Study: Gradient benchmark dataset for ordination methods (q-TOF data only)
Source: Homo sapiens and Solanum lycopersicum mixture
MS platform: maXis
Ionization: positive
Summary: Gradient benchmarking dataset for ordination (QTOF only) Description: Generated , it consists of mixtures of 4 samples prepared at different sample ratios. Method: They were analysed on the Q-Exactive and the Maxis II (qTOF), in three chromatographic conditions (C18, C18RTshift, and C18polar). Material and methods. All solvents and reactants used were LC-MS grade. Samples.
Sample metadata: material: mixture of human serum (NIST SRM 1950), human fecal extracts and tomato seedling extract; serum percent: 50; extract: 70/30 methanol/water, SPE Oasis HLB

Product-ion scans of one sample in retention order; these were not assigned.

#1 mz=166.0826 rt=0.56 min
91.048,127;
93.067,97;
94.073,56;
102.044,89;
103.053,1000;
104.056,142;
105.065,23;
118.057,38;
119.071,51;
120.041,28;
120.080,856;
121.083,107;
131.073,26;
146.058,24;
164.109,37

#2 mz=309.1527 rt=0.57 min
104.108,50;
110.074,55;
120.083,83;
129.024,265;
146.036,53;
169.046,74;
173.056,137;
175.040,42;
181.049,1000;
182.050,154;
185.030,58;
210.051,50;
216.094,42;
220.035,91;
225.076,839;
226.080,125;
231.066,595;
232.067,109;
242.061,71;
259.021,42;
259.061,62;
260.068,230;
274.047,83;
275.091,880;
276.091,257;
277.094,46;
290.061,63;
291.062,51

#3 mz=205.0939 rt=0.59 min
84.081,28;
91.053,79;
115.052,262;
117.026,30;
117.057,169;
118.064,1000;
119.067,108;
130.063,226;
131.067,32;
132.033,29;
132.077,209;
140.048,47;
142.063,270;
143.071,442;
144.044,29;
144.079,375;
146.059,549;
147.061,94;
148.076,40;
149.114,24;
155.061,24;
159.092,95;
160.074,54;
160.098,29;
168.082,32;
170.059,212;
178.049,116;
188.068,112

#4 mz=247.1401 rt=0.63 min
115.050,40;
116.052,24;
117.065,63;
118.064,720;
119.068,121;
132.081,21;
142.062,62;
143.071,302;
144.044,41;
144.079,372;
145.084,81;
146.059,1000;
147.063,141;
155.055,27;
161.084,30;
170.058,197;
188.070,327;
189.070,44

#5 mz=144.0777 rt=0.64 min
89.035,101;
91.054,187;
103.051,132;
104.046,85;
112.018,99;
113.028,88;
115.053,965;
116.056,121;
117.056,708;
118.064,199;
127.053,206;
128.049,279;
129.058,130;
141.058,94;
142.061,370;
144.079,1000

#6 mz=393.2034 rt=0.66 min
84.085,154;
120.080,360;
122.037,136;
137.057,128;
149.019,163;
153.020,552;
155.038,138;
163.038,161;
165.047,133;
175.117,159;
179.034,251;
189.053,130;
191.073,190;
211.058,141;
221.081,273;
223.062,1000;
224.066,140;
227.073,133;
227.101,151;
255.050,143;
257.046,167;
269.082,204;
270.009,136;
285.113,135;
305.153,176;
327.165,143;
329.175,166;
347.192,138

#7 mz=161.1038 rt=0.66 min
91.054,31;
103.056,30;
115.053,255;
116.058,53;
117.065,281;
118.058,27;
127.051,68;
128.050,52;
129.055,27;
142.064,66;
143.072,778;
144.079,1000;
145.082,130;
155.059,78;
158.073,20

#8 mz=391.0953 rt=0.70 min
108.048,60;
123.078,70;
137.022,76;
139.036,174;
149.020,116;
151.038,86;
153.016,303;
165.015,71;
165.054,113;
177.052,145;
178.022,50;
179.034,205;
181.052,94;
191.030,73;
209.044,85;
223.060,1000;
224.064,144;
225.064,57;
240.136,74;
247.057,108;
249.117,55;
270.978,62;
274.118,50;
275.057,131;
291.948,49;
295.172,61;
303.054,66;
309.144,65

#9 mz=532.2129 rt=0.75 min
89.019,55;
110.059,43;
180.113,40;
188.892,39;
225.083,50;
231.065,73;
265.085,93;
266.089,43;
275.062,101;
275.094,164;
276.099,46;
293.077,166;
310.077,67;
325.106,99;
326.111,53;
327.077,42;
342.074,74;
342.108,83;
357.125,58;
360.820,51;
383.113,47;
427.136,56;
443.112,66;
458.121,39;
459.106,42;
473.146,1000;
474.150,365;
475.159,101

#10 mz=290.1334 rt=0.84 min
91.052,26;
105.032,381;
106.034,28;
119.048,64;
122.096,69;
124.110,23;
132.082,25;
135.065,31;
140.069,24;
150.090,126;
168.101,1000;
169.105,109;
272.128,67;
290.137,100

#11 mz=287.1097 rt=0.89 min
83.073,23;
93.067,41;
98.977,25;
105.014,64;
105.031,407;
107.066,27;
108.081,25;
108.917,23;
109.033,23;
109.104,22;
119.047,97;
122.095,90;
135.066,38;
144.893,23;
145.044,32;
145.075,43;
150.093,148;
157.063,23;
168.065,33;
168.101,1000;
172.087,109;
173.105,93;
198.061,28;
216.079,48;
243.084,66;
269.096,23;
272.127,48;
287.111,58

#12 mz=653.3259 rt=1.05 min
143.081,669;
269.034,703;
555.217,711;
602.014,1000;
622.026,818

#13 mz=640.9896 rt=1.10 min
107.049,60;
170.051,54;
328.144,59;
393.981,61;
432.971,54;
457.976,53;
518.010,97;
540.003,125;
542.006,54;
562.004,97;
582.024,130;
583.016,88;
602.022,1000;
602.963,54;
603.010,150;
637.966,52

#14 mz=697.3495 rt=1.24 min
319.169,445;
337.205,483;
339.214,511;
558.002,483;
622.020,1000

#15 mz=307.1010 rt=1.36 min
142.064,49;
167.063,47;
233.100,33;
247.087,38;
261.102,1000;
262.104,131

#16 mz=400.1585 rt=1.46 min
113.964,105;
115.958,527;
116.969,170;
125.992,79;
131.973,166;
133.969,391;
151.977,88;
158.116,89;
221.106,1000;
222.111,172;
244.919,72;
245.942,75;
247.124,138;
247.928,63;
254.927,72;
267.939,75;
269.069,65;
269.935,82;
271.934,92;
291.943,87;
311.949,74;
331.960,153;
339.221,87;
351.961,80;
373.961,111;
375.959,140;
393.965,89;
395.967,82

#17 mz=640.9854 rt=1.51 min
143.032,52;
250.009,44;
255.104,45;
310.998,51;
311.941,53;
337.210,64;
351.960,46;
352.024,64;
381.135,61;
430.201,48;
455.986,68;
497.705,54;
518.008,132;
519.997,44;
539.998,107;
562.006,78;
579.182,62;
582.021,162;
602.020,1000;
603.040,83;
622.029,63;
637.980,52

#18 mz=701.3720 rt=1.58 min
201.133,245;
337.204,266;
471.480,266;
622.039,602;
644.010,1000;
645.016,311

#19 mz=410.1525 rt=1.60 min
108.040,40;
120.079,38;
131.979,34;
132.971,52;
136.072,33;
254.087,52;
255.088,35;
260.090,50;
272.092,217;
273.101,132;
285.099,224;
286.105,122;
302.108,46;
326.184,37;
339.227,113;
340.221,43;
357.213,36;
359.248,34;
374.141,82;
391.146,32;
392.152,305;
393.154,137;
410.158,1000

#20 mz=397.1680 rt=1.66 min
91.055,27;
115.958,44;
117.067,58;
118.064,123;
130.064,32;
131.071,68;
133.969,45;
144.081,65;
146.096,26;
162.093,31;
164.071,134;
190.086,1000;
191.087,114;
217.095,20;
221.104,23;
247.108,40;
247.930,21;
273.128,21;
339.216,28;
351.170,905;
352.171,139;
353.175,29

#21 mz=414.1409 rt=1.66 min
140.080,21;
172.095,47;
221.107,1000;
222.108,146;
223.113,33;
247.124,90;
248.128,37;
261.077,20;
269.075,61;
305.150,22;
313.213,40;
339.219,32;
366.183,167;
367.183,60;
414.141,23

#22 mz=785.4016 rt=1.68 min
333.178,509;
351.346,497;
622.025,1000

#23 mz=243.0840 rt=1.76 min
118.057,51;
130.069,91;
131.067,78;
145.073,145;
157.065,140;
170.069,523;
171.072,91;
172.086,1000;
173.090,115;
175.083,74;
198.065,947;
199.067,123;
199.093,52;
200.082,88;
216.077,654;
217.077,106;
243.087,498

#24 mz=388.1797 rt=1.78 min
95.057,37;
106.072,29;
109.075,26;
112.084,103;
121.060,53;
133.063,729;
134.068,82;
149.057,55;
166.053,37;
173.062,50;
179.070,42;
190.086,29;
191.070,1000;
192.073,168;
204.108,32;
205.072,28;
213.092,31;
215.077,34;
229.099,35;
233.093,84;
250.117,63;
311.130,65;
343.096,30;
353.151,126;
354.153,45;
370.167,70;
371.161,124;
388.183,348

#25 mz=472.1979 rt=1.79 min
84.083,51;
110.070,105;
122.968,52;
178.096,576;
179.102,57;
184.105,109;
196.107,1000;
197.111,183;
212.937,52

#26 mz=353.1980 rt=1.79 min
136.074,145;
147.084,45;
196.096,1000;
197.097,193;
198.098,46;
204.973,52;
214.082,56;
237.027,52;
247.929,78;
248.911,48;
253.088,45;
279.968,46;
287.953,48;
337.192,52;
351.180,77

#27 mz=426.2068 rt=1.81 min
112.107,503;
157.043,536;
171.028,503;
177.017,588;
207.114,771;
313.201,582;
333.093,634;
339.218,1000;
349.179,614;
366.168,562;
367.245,503;
371.145,503

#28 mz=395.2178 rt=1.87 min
126.091,61;
133.083,40;
137.060,52;
139.042,36;
150.091,59;
197.077,43;
212.104,102;
213.112,60;
235.071,44;
272.055,38;
272.128,1000;
273.128,144;
329.157,36;
331.174,52;
337.207,52

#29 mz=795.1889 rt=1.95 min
110.070,530;
112.089,70;
213.088,100;
227.112,72;
263.103,96;
263.140,1000;
264.143,114;
283.137,119;
310.139,210;
311.140,171;
350.145,81;
352.119,86;
364.172,73;
382.185,138;
415.212,69;
421.182,85;
443.204,136;
464.220,125;
492.217,85;
527.742,158;
552.268,80;
635.304,69;
655.283,107;
705.328,74;
709.940,77;
711.933,102;
713.917,66;
729.940,164

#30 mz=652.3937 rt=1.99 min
119.085,82;
121.063,94;
147.119,61;
160.118,92;
161.132,167;
164.071,72;
178.122,177;
229.058,63;
255.210,463;
256.217,103;
263.138,74;
273.222,84;
314.146,59;
412.320,64;
435.275,107;
436.274,85;
437.283,65;
545.275,61;
545.349,220;
546.343,94;
574.372,215;
575.383,74;
577.296,65;
592.384,1000;
593.381,395;
594.382,76;
622.035,81;
634.396,96

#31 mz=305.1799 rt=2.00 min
107.075,49;
108.079,79;
120.077,89;
121.086,80;
124.073,186;
138.091,228;
147.978,40;
148.074,47;
157.069,45;
162.091,176;
166.082,119;
168.090,43;
180.100,1000;
181.103,128;
183.117,61;
230.143,45;
243.105,60;
245.111,47;
245.166,71;
258.139,43

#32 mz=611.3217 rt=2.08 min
89.060,48;
126.094,40;
133.085,146;
142.082,37;
166.081,72;
173.081,50;
180.103,51;
277.100,47;
305.158,52;
343.170,39;
344.172,73;
345.131,56;
345.180,1000;
346.185,237;
349.182,45;
393.217,51;
437.234,49;
468.252,73;
470.265,967;
471.266,340;
472.285,37;
486.256,886;
487.266,174;
488.273,33;
608.310,59;
608.333,58;
608.823,79;
609.328,55

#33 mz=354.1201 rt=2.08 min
209.028,44;
210.036,1000;
211.039,181;
212.030,26;
221.107,446;
222.106,91;
247.122,91;
248.119,27;
253.078,709;
254.083,82;
255.074,37;
279.093,185;
280.097,44;
296.124,26

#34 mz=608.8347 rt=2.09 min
89.059,62;
133.086,128;
177.110,64;
180.106,74;
200.106,63;
233.070,55;
261.130,151;
263.138,56;
305.153,55;
306.161,96;
341.228,57;
343.163,58;
344.178,66;
345.179,1000;
346.188,119;
349.186,202;
371.156,56;
393.211,150;
437.236,224;
470.266,949;
471.267,172;
481.264,127;
486.204,75;
486.260,614;
487.264,134;
525.274,62;
569.323,59;
593.336,91

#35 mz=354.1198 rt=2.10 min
196.097,81;
209.028,68;
210.036,1000;
211.039,195;
212.032,44;
221.107,481;
222.108,69;
247.124,82;
248.127,24;
253.079,709;
254.082,87;
255.078,35;
279.095,158;
280.096,46

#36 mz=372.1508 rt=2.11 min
133.073,35;
148.049,397;
148.089,97;
149.053,56;
176.080,1000;
177.083,98;
209.085,40;
232.104,38;
237.116,21;
247.928,22;
352.161,28;
370.169,28

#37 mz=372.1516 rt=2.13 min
133.075,58;
148.049,553;
148.087,103;
149.057,25;
176.081,1000;
177.084,82;
247.934,22

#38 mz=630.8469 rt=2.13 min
89.061,275;
131.069,162;
133.084,1000;
137.058,270;
155.076,256;
163.033,206;
177.115,299;
197.084,158;
217.102,507;
240.095,204;
243.118,243;
245.046,171;
261.139,370;
287.145,208;
297.146,177;
305.156,505;
311.143,291;
325.099,158;
345.171,166;
349.179,212;
350.185,179;
393.209,676;
409.186,158;
437.242,676;
479.245,164;
481.260,526;
569.328,175;
609.315,314

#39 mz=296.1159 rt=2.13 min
183.023,52;
209.028,115;
210.036,1000;
211.039,141;
221.107,332;
227.061,92;
253.082,244;
254.086,54;
280.105,67

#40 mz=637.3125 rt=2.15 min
343.166,378;
344.172,1000;
345.176,182;
346.171,37;
469.259,149;
470.259,81;
512.239,126;
513.247,39;
602.023,43

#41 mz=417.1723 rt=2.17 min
107.048,582;
108.051,32;
130.064,256;
144.080,42;
146.059,147;
188.070,1000;
189.074,115;
200.071,43;
205.096,38;
206.097,20;
234.091,186;
235.096,38;
236.105,31;
248.106,38;
294.113,342;
295.116,64

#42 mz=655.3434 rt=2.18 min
111.044,50;
129.102,46;
133.084,214;
155.072,62;
173.099,49;
177.111,104;
180.106,58;
181.066,46;
187.103,55;
195.119,54;
214.118,55;
217.103,50;
261.131,50;
305.160,136;
311.149,51;
331.164,48;
393.209,126;
437.239,123;
481.256,133;
523.277,70;
525.293,121;
591.314,54;
602.018,52;
622.024,47;
652.344,204;
652.857,158;
653.339,160;
655.353,1000

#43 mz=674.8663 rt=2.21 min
89.060,220;
111.045,164;
113.058,204;
119.046,171;
133.086,537;
151.036,151;
159.090,156;
177.111,176;
195.124,269;
200.149,146;
217.103,255;
236.128,547;
239.154,189;
243.121,206;
261.128,560;
284.192,157;
305.153,361;
349.183,373;
393.212,410;
437.163,152;
437.238,469;
481.266,496;
503.244,216;
525.291,338;
550.287,176;
569.318,280;
591.301,187;
674.858,1000

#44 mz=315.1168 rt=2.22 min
103.055,101;
105.065,113;
107.049,231;
119.051,43;
121.062,65;
123.043,239;
124.048,78;
133.064,1000;
134.070,57;
135.028,48;
145.065,428;
146.066,82;
149.056,183;
159.082,70;
161.061,124;
165.056,182;
173.059,48;
175.076,99;
177.057,42;
189.038,70;
192.088,57;
209.103,55;
233.099,57;
240.129,53;
261.095,124;
264.077,64;
279.104,155;
285.116,47

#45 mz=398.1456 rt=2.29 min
115.955,32;
172.097,49;
210.037,239;
211.041,37;
221.106,390;
222.110,51;
247.123,81;
253.080,1000;
254.082,181;
255.078,39;
279.094,335;
280.098,63;
281.091,22;
398.151,110

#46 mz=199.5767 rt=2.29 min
84.078,100;
111.091,157;
113.109,302;
115.055,141;
117.062,88;
120.949,88;
128.932,89;
139.054,674;
140.052,229;
156.961,134;
159.031,124;
166.065,98;
177.058,195;
178.063,173;
179.072,94;
183.026,1000;
184.025,161;
187.017,230;
196.074,386

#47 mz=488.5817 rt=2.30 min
128.070,128;
160.088,22;
161.129,40;
178.096,230;
179.103,27;
180.098,26;
184.106,42;
196.108,1000;
197.111,112;
233.160,29;
251.074,36;
269.196,25;
305.153,24;
363.133,24;
381.121,26;
474.266,28;
474.356,661

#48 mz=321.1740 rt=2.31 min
83.071,25;
108.079,762;
109.084,91;
122.091,50;
126.091,92;
134.094,94;
136.036,23;
136.075,968;
137.082,29;
148.075,25;
150.091,1000;
151.093,59;
168.101,432;
169.106,58;
177.096,31;
178.086,392;
179.086,87;
180.099,39;
194.120,51;
196.097,319;
197.101,32;
206.118,24;
233.164,128;
234.166,29;
261.157,27;
275.173,59;
285.165,39;
303.173,26

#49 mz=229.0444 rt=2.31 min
103.052,38;
127.051,48;
128.060,306;
129.067,137;
131.048,82;
139.052,112;
140.057,28;
144.056,42;
155.057,105;
157.064,1000;
158.066,146;
167.056,23;
168.055,69;
173.058,57;
183.043,24;
184.050,107;
185.059,339;
186.063,76;
200.047,84;
201.054,40

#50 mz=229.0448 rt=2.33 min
103.053,32;
115.051,27;
127.050,44;
128.061,401;
129.068,204;
130.069,21;
131.048,116;
139.053,138;
140.057,28;
144.056,20;
145.062,33;
155.057,88;
157.063,1000;
158.067,98;
168.056,64;
173.059,60;
183.046,38;
184.050,122;
185.057,247;
186.062,31;
195.057,31;
200.044,40;
201.052,35

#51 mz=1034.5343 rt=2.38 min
144.068,535;
145.047,592;
163.058,796;
262.115,599;
273.224,573;
289.106,586;
295.094,561;
416.345,847;
518.069,491;
578.414,522;
622.040,1000;
824.251,764;
829.289,522;
1016.533,509;
1018.485,567
